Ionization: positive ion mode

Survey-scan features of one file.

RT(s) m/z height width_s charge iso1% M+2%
74 129.015 2.8e1 5 - - -
75 273.977 9.6e1 4 - - -
75 278.960 6.4e1 3 - - -
75 298.086 4.4e1 18 - - -
75 408.982 3.8e1 4 - - -
75 308.969 3.6e1 10 - - -
75 157.974 2.7e1 6 - - -
75 147.940 6.5e1 5 - - -
75 380.835 3.6e1 5 - - -
75 275.971 2.9e1 6 - - -
76 385.832 3.0e1 7 - - -
76 114.956 9.1e1 27 - - -
76 182.963 7.8e1 14 - - -
76 386.836 3.1e1 4 - - -
76 383.836 3.1e1 5 - - -
77 144.962 3.2e1 19 - - -
77 299.074 2.6e1 5 - - -
77 297.078 8.2e1 14 - - -
77 154.968 6.0e1 4 - - -
77 341.811 3.5e1 2 - - -
77 247.041 2.5e1 7 - - -
77 339.814 2.4e1 10 - - -
78 281.047 6.7e1 38 - - -
78 385.841 3.0e1 7 - - -
78 396.990 9.9e1 3 - - -
78 243.973 6.4e1 7 - - -
78 171.985 5.3e1 3 - - -
78 223.063 5.0e1 6 - - -
79 182.028 9.2e1 2 - - -
79 348.066 7.6e1 2 - - -
79 483.946 6.3e1 2 - - -
79 344.081 6.1e1 3 - - -
79 118.030 4.3e1 3 - - -
79 130.085 4.2e1 3 - - -
79 461.983 4.2e1 2 - - -
79 132.046 2.9e1 3 - - -
79 124.037 7.4e1 4 - - -
79 340.995 4.2e1 5 - - -
79 245.965 3.2e1 7 - - -
79 146.956 2.8e1 23 - - -
79 339.806 2.6e1 4 - - -
80 378.839 2.9e1 8 - - -
80 189.039 2.4e1 5 - - -
80 126.966 2.3e1 3 - - -
80 185.977 3.8e1 4 - - -
80 432.867 2.3e1 5 - - -
81 116.951 4.1e1 19 - - -
81 142.959 3.0e1 12 - - -
81 178.988 2.8e1 12 - - -
81 103.963 2.6e1 19 - - -
81 388.839 2.3e1 3 - - -
81 158.960 1.0e2 22 - - -
81 386.841 4.7e1 4 - - -
81 137.964 3.4e1 18 - - -
82 271.964 4.1e1 11 - - -
82 130.966 3.1e1 17 - - -
82 183.963 2.8e1 4 - - -
82 139.986 8.1e1 28 - - -
82 142.989 7.2e1 50 - - -
82 147.944 6.1e1 6 - - -
82 201.967 5.7e1 3 - - -
82 116.955 4.3e1 6 - - -
82 227.980 2.4e1 7 - - -
83 291.967 7.8e1 6 - - -
83 233.054 3.3e1 5 - - -
83 104.105 3.1e1 6 - - -
83 261.054 2.9e1 8 - - -
83 296.949 2.8e1 4 - - -
83 299.080 2.5e1 4 - - -
84 177.052 3.2e1 7 - - -
84 162.019 3.2e1 4 - - -
84 157.979 2.3e1 3 - - -
84 150.056 8.9e1 9 - - -
84 298.079 3.3e1 9 - - -
84 160.950 2.5e1 6 - - -
84 104.053 2.4e1 4 - - -
85 133.031 6.0e1 7 - - -
85 491.959 3.9e1 4 - - -
85 521.898 3.3e1 6 - - -
85 161.966 2.5e1 5 - - -
85 150.058 9.7e1 7 - - -
85 251.065 6.1e1 9 - - -
85 128.950 5.8e1 28 - - -
85 185.983 4.5e1 8 - - -
85 454.995 3.2e1 7 - - -
85 435.866 2.9e1 8 - - -
86 117.960 6.4e1 16 - - -
86 159.964 3.1e1 11 - - -
86 187.982 2.6e1 4 - - -
86 114.073 2.4e1 11 - - -
87 340.074 9.1e1 7 - - -
87 382.832 3.5e1 7 - - -
87 424.962 3.0e1 5 - - -
87 157.009 2.4e1 9 - - -
87 233.057 7.3e1 4 - - -
87 161.969 2.3e1 12 - - -
88 230.983 2.3e1 4 - - -
88 297.080 8.0e1 26 - - -
88 125.966 4.0e1 7 - - -
88 162.022 3.4e1 6 - - -
89 182.962 7.8e1 5 - - -
89 287.966 6.7e1 5 - - -
89 442.970 5.8e1 9 - - -
89 308.970 4.5e1 7 - - -
89 437.969 4.4e1 5 - - -
89 201.958 4.1e1 6 - - -
89 745.125 2.8e1 4 - - -
89 359.932 2.7e1 4 - - -
89 294.955 8.7e1 9 - - -
89 482.100 7.8e1 6 1 27 -
89 123.053 5.0e1 5 - - -
89 139.001 4.7e1 12 - - -
89 296.955 4.6e1 5 - - -
89 382.838 3.4e1 12 - - -
90 129.018 6.9e1 8 - - -
90 393.977 5.4e1 4 - - -
90 438.975 3.8e1 5 - - -
90 140.950 3.8e1 13 - - -
90 236.950 2.7e1 3 - - -
90 664.116 4.3e1 5 - - -
90 422.967 2.9e1 5 - - -
90 428.026 2.7e1 5 - - -
91 454.989 3.5e1 12 - - -
91 383.838 3.5e1 5 - - -
91 386.839 2.8e1 4 - - -
91 682.979 5.9e1 4 - - -
91 223.061 4.3e1 14 - - -
91 138.972 4.0e1 10 - - -
91 686.993 3.6e1 5 - - -
91 127.038 2.6e1 3 - - -
92 100.507 4.6e1 14 - - -
92 114.036 3.1e1 11 - - -
92 188.972 2.3e1 7 - - -
93 187.973 3.2e1 6 - - -
93 683.993 4.2e1 8 - - -
93 700.012 4.1e1 4 - - -
93 689.991 3.3e1 10 - - -
93 116.954 3.2e1 10 - - -
94 532.970 6.2e1 7 - - -
94 145.050 4.9e1 5 - - -
94 364.956 2.7e1 8 - - -
94 310.085 2.4e1 6 - - -
94 249.962 2.3e1 4 - - -
94 443.989 4.3e1 9 - - -
94 453.010 3.1e1 5 - - -
94 438.049 3.1e1 5 - - -
94 1425.966 2.9e1 4 - - -
94 128.052 2.9e1 8 - - -
94 718.019 2.7e1 7 - - -
94 1058.895 2.7e1 3 - - -
94 1055.881 2.3e1 4 - - -
95 476.002 1.0e2 7 - - -
95 972.965 8.3e1 5 - - -
95 253.961 6.9e1 3 - - -
95 928.017 6.3e1 5 1 58 -
95 971.960 6.3e1 4 - - -
95 413.001 5.7e1 10 - - -
95 532.978 4.9e1 7 - - -
95 460.018 4.5e1 5 - - -
95 948.039 4.4e1 5 1 37 -
95 331.921 4.3e1 6 - - -
95 932.012 4.3e1 5 - - -
95 361.956 3.8e1 6 - - -
95 398.043 3.6e1 4 - - -
95 409.011 2.8e1 4 - - -
95 292.986 8.7e1 9 - - -
95 732.044 5.7e1 4 - - -
95 130.042 5.1e1 5 - - -
95 637.021 5.1e1 5 - - -
95 706.009 5.0e1 5 - - -
95 851.058 5.0e1 6 1 41 72
95 464.960 4.5e1 6 - - -
95 489.974 4.5e1 5 - - -
95 953.002 4.1e1 6 - - -
95 184.015 3.9e1 8 - - -
95 132.047 3.9e1 6 - - -
95 477.998 3.4e1 4 - - -
95 966.960 3.3e1 5 - - -
95 744.921 3.0e1 5 - - -
95 290.980 2.7e1 5 - - -
96 641.022 9.5e1 6 1 29 -
96 933.013 9.0e1 5 1 31 -
96 294.984 6.3e1 4 - - -
96 394.008 4.3e1 3 - - -
96 380.835 4.2e1 5 - - -
96 407.004 3.4e1 5 - - -
96 656.024 3.3e1 3 - - -
96 380.073 3.0e1 6 - - -
96 700.021 2.7e1 4 - - -
96 691.008 2.6e1 6 - - -
96 412.010 9.3e1 8 - - -
96 416.008 9.3e1 7 1 27 -
96 492.968 7.7e1 4 - - -
96 467.962 6.1e1 7 - - -
96 149.933 4.9e1 17 - - -
96 130.047 4.4e1 9 - - -
96 461.963 3.5e1 4 - - -
96 477.000 3.1e1 4 - - -
96 323.919 2.7e1 4 - - -
97 253.965 5.8e1 3 - - -
